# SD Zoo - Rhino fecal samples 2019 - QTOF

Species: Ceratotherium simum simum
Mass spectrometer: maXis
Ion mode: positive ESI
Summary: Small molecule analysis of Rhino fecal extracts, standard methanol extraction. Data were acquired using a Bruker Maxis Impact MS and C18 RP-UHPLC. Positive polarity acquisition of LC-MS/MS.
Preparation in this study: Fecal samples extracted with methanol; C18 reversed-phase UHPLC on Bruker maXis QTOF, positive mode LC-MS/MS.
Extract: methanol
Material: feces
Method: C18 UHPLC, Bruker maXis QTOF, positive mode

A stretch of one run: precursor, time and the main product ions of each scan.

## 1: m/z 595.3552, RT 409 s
mz,intensity
595.354,100
133.089,11
593.680,10
451.236,8
177.113,7
223.094,7
113.060,6
123.044,6
593.346,5
235.131,5

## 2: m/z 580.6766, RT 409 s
mz,intensity
580.677,100
133.087,19
578.667,17
451.232,11
407.210,10
123.044,9
335.181,8
579.001,7
165.057,7
271.116,7

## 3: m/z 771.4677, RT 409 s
mz,intensity
771.468,100
247.207,5
133.087,4
291.237,3
166.091,3
89.061,2
123.043,2
221.144,2
727.449,2
177.116,2

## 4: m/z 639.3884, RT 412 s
mz,intensity
639.386,100
123.043,3
133.086,3
291.234,3
247.205,2
121.066,2
197.079,2
89.059,2
165.091,2
209.080,2

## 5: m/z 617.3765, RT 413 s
mz,intensity
617.373,100
540.010,43
558.019,18
477.990,17
455.989,11
393.977,10
413.981,9
476.001,8
415.980,6
133.087,6

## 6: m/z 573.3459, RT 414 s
mz,intensity
573.347,100
123.043,13
137.059,12
255.122,11
177.115,9
237.114,8
123.082,7
271.116,6
101.062,5
295.162,5

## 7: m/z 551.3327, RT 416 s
mz,intensity
551.332,100
137.059,16
223.097,13
123.043,13
253.106,12
197.078,11
523.274,11
525.291,11
123.082,10
482.308,10

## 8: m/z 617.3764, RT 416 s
mz,intensity
617.374,100
540.013,100
477.995,36
558.021,23
476.000,20
351.966,16
393.977,16
455.992,15
331.956,12
289.948,12

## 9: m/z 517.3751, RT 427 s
mz,intensity
517.375,100
123.042,12
181.088,7
197.081,6
137.060,5
515.295,4
179.067,4
237.116,4
329.155,4
153.090,3

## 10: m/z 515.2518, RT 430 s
mz,intensity
123.044,100
255.123,63
181.085,61
137.060,57
197.081,51
121.065,47
137.100,43
139.076,42
267.126,42
209.079,40

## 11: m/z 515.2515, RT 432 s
mz,intensity
181.085,100
137.059,79
123.043,73
193.087,61
237.109,45
179.069,43
195.101,41
251.127,28
209.082,27
327.184,26

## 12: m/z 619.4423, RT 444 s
mz,intensity
619.444,100
540.010,96
477.994,35
558.022,31
393.975,22
475.995,22
455.990,19
415.976,13
413.981,10
541.013,10
